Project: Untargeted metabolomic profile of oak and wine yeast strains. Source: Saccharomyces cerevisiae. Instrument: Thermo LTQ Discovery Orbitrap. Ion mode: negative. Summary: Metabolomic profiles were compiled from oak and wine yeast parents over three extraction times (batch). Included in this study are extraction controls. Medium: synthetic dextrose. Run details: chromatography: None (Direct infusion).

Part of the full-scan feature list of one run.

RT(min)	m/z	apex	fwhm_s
0.04	72.892	6.3e4	13
0.05	655.143	5.0e4	5
0.06	656.037	3.5e5	5
0.06	72.897	6.1e4	4
0.06	139.017	2.5e4	4
0.06	655.980	4.0e5	3
0.06	164.034	5.6e4	3
0.07	656.265	4.5e5	3
0.07	656.411	2.7e5	3
0.07	656.551	9.3e4	4
0.07	164.062	9.2e4	4
0.07	72.912	7.1e4	3
0.07	72.906	5.7e4	11
0.07	72.921	5.1e4	4
0.07	164.081	4.5e4	2
0.07	656.761	4.1e4	4
0.08	656.123	3.6e5	4
0.08	72.899	9.4e4	6
0.08	164.019	8.9e4	4
0.08	72.894	8.4e4	6
0.08	164.066	7.4e4	4
0.08	164.028	7.3e4	4
0.08	164.046	6.7e4	5
0.08	72.919	6.0e4	6
0.08	72.908	5.1e4	6
0.08	164.052	4.5e4	3
0.08	72.904	3.7e4	8
0.08	94.981	3.2e4	3
0.09	655.891	2.4e5	6
0.09	314.864	1.3e5	3
0.09	656.291	1.3e5	4
0.09	306.076	8.5e4	3
0.09	195.718	6.4e4	3
0.09	338.988	6.4e4	3
0.09	72.889	5.5e4	10
0.09	314.876	3.9e4	4
0.10	655.856	3.2e5	4
0.10	131.083	1.4e5	15
0.10	216.919	5.3e4	13
0.10	72.914	5.2e4	6
0.10	218.905	4.9e4	3
0.10	299.005	4.1e4	6
0.10	178.963	3.9e4	3
0.10	326.531	3.8e4	5
0.10	655.936	4.0e5	6
0.10	655.871	3.4e5	8
0.10	163.981	9.3e4	2
0.11	655.820	4.8e5	4
0.11	72.860	7.5e4	2
0.12	330.851	3.4e5	7
0.12	59.014	1.6e5	3
0.12	234.878	1.6e5	8
0.12	352.833	1.3e5	8
0.12	163.907	6.8e4	4
0.12	163.866	6.0e4	4
0.12	325.184	4.4e4	10
0.12	332.847	4.3e4	5
0.12	450.794	4.2e4	3
0.12	87.324	2.9e4	4
0.12	72.821	2.8e4	4
0.13	194.928	2.6e6	7
0.13	79.958	1.2e6	7
0.13	227.202	7.7e5	8
0.13	98.956	5.6e5	8
0.13	216.909	4.1e5	8
0.13	91.040	1.9e5	8
0.13	196.923	1.8e5	7
0.13	281.248	1.7e5	9
0.13	656.343	1.6e5	1
0.13	466.773	1.2e5	6
0.13	271.228	1.2e5	7
0.13	326.589	1.1e5	4
0.13	199.170	9.1e4	7
0.13	164.015	7.8e4	7
0.13	259.022	6.5e4	4
0.13	428.818	5.4e4	5
0.13	72.909	5.2e4	6
0.13	311.168	5.0e4	10
0.14	171.139	1.8e5	8
0.14	655.120	7.3e4	4
0.14	468.770	3.1e4	3
0.14	96.960	1.2e7	5
0.14	655.686	2.6e5	5
0.14	655.907	2.3e5	8
0.14	98.965	8.9e4	9
0.14	97.960	7.3e4	7
0.14	488.755	5.9e4	7
0.14	72.853	5.2e4	13
0.14	81.953	4.7e4	8
0.14	292.895	4.5e4	4
0.15	655.540	4.8e5	2
0.15	655.727	3.9e5	7
0.15	163.888	1.4e5	9
0.15	72.838	1.0e5	3
0.15	163.958	7.5e4	8
0.15	655.092	6.8e4	1
0.16	368.807	5.1e5	7
0.16	655.844	3.7e5	4
0.16	326.562	2.0e5	6
0.16	253.217	1.4e5	8
0.16	228.205	1.2e5	8
0.16	72.874	8.6e4	6
0.16	299.259	7.5e4	10
0.16	131.035	5.9e4	17
0.16	570.965	3.4e4	5
0.17	232.883	2.5e6	9
0.17	89.025	4.9e5	14
0.17	656.116	2.2e5	3
0.17	59.014	2.0e5	10
0.17	78.959	1.5e5	12
0.17	504.729	1.2e5	7
0.17	234.883	1.0e5	9
0.17	370.803	1.0e5	8
0.17	163.995	9.2e4	9
0.17	116.072	6.0e4	5
0.17	164.036	5.3e4	3
0.17	130.088	4.7e4	11
0.17	419.489	3.9e4	7
0.17	656.694	3.8e4	4
0.18	655.813	3.8e5	5
0.18	656.131	2.9e5	4
0.18	495.042	1.9e5	12
0.18	656.172	1.5e5	2
0.18	119.035	1.5e5	13
0.18	164.049	5.4e4	3
0.18	265.148	4.7e4	12
0.18	506.726	4.6e4	5
0.18	72.907	4.5e4	2
0.18	233.883	4.3e4	5
0.18	118.051	4.0e4	13
0.18	96.960	1.0e7	2
0.18	163.906	6.1e4	8
0.18	114.028	3.1e4	6
0.19	655.699	3.9e5	6
0.19	326.572	2.0e5	10
0.19	655.403	1.7e5	2
0.19	655.244	1.4e5	3
0.19	163.896	9.8e4	7
0.19	163.920	8.6e4	12
0.19	72.823	4.8e4	7
0.20	134.916	1.8e5	13
0.20	72.856	8.0e4	7
0.20	280.985	5.6e4	8
0.20	72.851	5.5e4	13
0.20	434.929	4.1e4	6
0.21	277.023	6.5e5	6
0.21	194.937	5.7e5	7
0.21	272.056	9.1e4	5
0.21	163.876	8.4e4	7
0.21	72.834	7.2e4	8
0.21	452.899	3.1e4	7
0.21	269.212	3.1e4	4
0.22	232.893	3.1e5	8
0.22	254.958	1.0e5	10
0.22	679.496	6.6e4	9
0.22	330.870	3.0e4	3
0.22	96.970	5.4e5	12
0.22	277.033	5.0e5	6
0.22	145.062	3.7e5	15
0.22	146.046	2.7e5	13
0.22	314.979	2.4e5	12
0.22	450.902	2.0e5	9
0.22	174.089	1.6e5	9
0.22	224.948	1.5e5	13
0.22	143.035	1.3e5	15
0.22	270.839	1.3e5	8
0.22	206.937	1.2e5	11
0.22	163.925	9.2e4	5
0.22	72.857	7.1e4	6
0.22	406.763	6.9e4	7
0.22	163.842	6.6e4	6
0.22	163.832	6.3e4	3
0.22	72.830	5.3e4	11
0.22	532.997	4.8e4	5
0.22	73.030	3.3e4	5
0.23	179.056	6.0e5	15
0.23	655.203	1.7e5	1
0.23	163.863	8.8e4	4
0.23	163.847	6.1e4	7
0.23	270.848	5.7e4	9
0.23	72.812	3.4e4	7
0.23	316.978	2.5e4	6
0.23	90.028	2.5e4	3
0.23	81.644	2.0e4	2
0.24	655.783	3.8e5	6
0.24	163.931	7.9e4	8
0.24	72.857	7.4e4	2
0.24	163.853	5.7e4	8
0.24	310.011	4.1e4	7
0.24	183.018	4.0e4	7
0.24	338.989	3.8e4	6
0.24	88.041	3.6e4	10
0.24	395.247	3.5e4	2
0.24	87.325	3.1e4	13
0.25	655.831	2.7e5	6
0.25	71.014	2.3e5	16
0.25	156.991	1.1e5	8
0.25	163.935	1.0e5	6
0.25	163.959	8.1e4	7
0.25	132.030	8.1e4	4
